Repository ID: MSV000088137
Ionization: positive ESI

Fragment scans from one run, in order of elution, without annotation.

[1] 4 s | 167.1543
strong (>30%): 84.960 167.154
medium (5-30%): 102.970 109.065 143.997
weak (<5%): 81.070 116.966 120.081 120.981 123.081 125.986 128.019

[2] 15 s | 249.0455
strong (>30%): 129.003 143.019 147.014 155.019 189.025 249.045
medium (5-30%): 101.008 119.019 130.004 131.001 131.019 134.033 141.004 144.019 145.017 148.014 149.012 153.003 159.014 161.029 171.014 173.030 177.025 186.113 190.026 191.022 221.051 232.118

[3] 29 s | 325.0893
strong (>30%): 325.089
medium (5-30%): 70.065 84.081 99.044 136.076 145.050 192.077
weak (<5%): 61.024 80.034 83.049 89.897 91.887 104.107 157.182 184.073 196.996 262.876

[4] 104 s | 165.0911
strong (>30%): 84.960
medium (5-30%): 102.970 120.081 125.987 143.997
weak (<5%): 107.049 107.086 109.065 119.086 120.981 123.081 137.096 141.979 142.967 142.979 147.081 165.091

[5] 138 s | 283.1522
strong (>30%): 283.152
medium (5-30%): 89.060 99.044 133.086 188.071 265.141
weak (<5%): 80.948 80.991 86.096 91.889 94.918 97.897 124.037 146.060 164.921 164.930

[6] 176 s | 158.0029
strong (>30%): 97.008 106.992 125.003 128.951
medium (5-30%): 55.935 72.081 72.937 78.997 88.968 90.948 90.977 107.950 113.964 131.974 135.946 146.962
weak (<5%): 70.065 73.945 97.065 98.096 111.968 112.076 112.112 114.091 114.972 125.961 153.956 158.003

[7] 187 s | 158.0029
strong (>30%): 97.008 106.992 125.003 128.951
medium (5-30%): 55.935 72.937 78.997 88.968 90.948 90.977 107.950 113.964 131.974 135.946 146.962 153.956
weak (<5%): 70.065 72.081 81.070 95.086 97.065 98.097 112.076 112.112 114.092 114.972 125.961 158.003

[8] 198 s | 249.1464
strong (>30%): 249.146
medium (5-30%): 59.050 69.963 99.044 109.065 112.133 113.060 124.087 125.091 146.037 153.055 207.102 224.948

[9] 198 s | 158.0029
strong (>30%): 97.008 106.992 125.003
medium (5-30%): 55.935 72.081 72.937 78.997 88.968 90.977 107.950 113.964 128.951 131.975 135.946 146.961
weak (<5%): 69.070 70.065 70.958 86.097 90.948 97.065 98.096 111.968 112.076 112.112 125.961 153.956 158.003

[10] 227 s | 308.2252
strong (>30%): 308.225
medium (5-30%): 57.070 59.010 80.948 81.070 85.065 91.889 95.086 99.044 109.102 111.117 121.101 123.081 137.097 168.069 194.807 211.119 212.167 273.184 291.195
weak (<5%): 65.991

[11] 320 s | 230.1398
strong (>30%): 230.140
medium (5-30%): 57.070 95.086 97.065 121.101 137.096 149.133 162.998 177.127 189.114 190.134 194.876 195.138 208.860
weak (<5%): 65.954 123.987 154.102 213.185

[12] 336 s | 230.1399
strong (>30%): 230.140
medium (5-30%): 86.097 93.070 97.065 109.101 123.081 189.113 195.138 212.165
weak (<5%): 60.002 67.887 108.087 132.921 143.162 213.113

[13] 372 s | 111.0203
strong (>30%): 87.004 88.004 89.002 97.010
medium (5-30%): 77.999 96.009 98.007
weak (<5%): 55.055 69.070 70.065 72.937 98.961

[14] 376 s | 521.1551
strong (>30%): 385.178
medium (5-30%): 61.054 90.977 105.070 247.145 288.708 297.032 386.181 394.896 402.349 405.311 453.164

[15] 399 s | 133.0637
strong (>30%): 89.002 98.007
medium (5-30%): 86.097 88.004 90.001 99.006 117.960 119.957 133.064
weak (<5%): 64.928 72.081 79.997 87.913 88.022 91.001 93.045 97.010 100.006 100.014 101.011 115.964 118.968 121.970 123.965

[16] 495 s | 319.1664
strong (>30%): 184.889 319.167
medium (5-30%): 252.876
weak (<5%): 90.977 97.065 124.087 182.895 213.114 219.138

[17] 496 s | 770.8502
strong (>30%): 90.977 158.964 226.952
medium (5-30%): 362.926
weak (<5%): 91.887 91.890 227.955 430.913

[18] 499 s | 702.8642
strong (>30%): 90.977 158.964 226.952
medium (5-30%): 77.056 99.008 153.065 228.230 311.715 362.925 383.223 439.296 468.225
weak (<5%): 76.943

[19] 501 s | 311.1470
strong (>30%): 90.977 107.967
medium (5-30%): 52.942 60.959 80.948 91.888 91.890 96.922 97.872 106.951 107.893 114.046 123.042 137.058 154.966 158.964 175.954 180.233 181.084 184.890 266.114 311.147
weak (<5%): 78.091
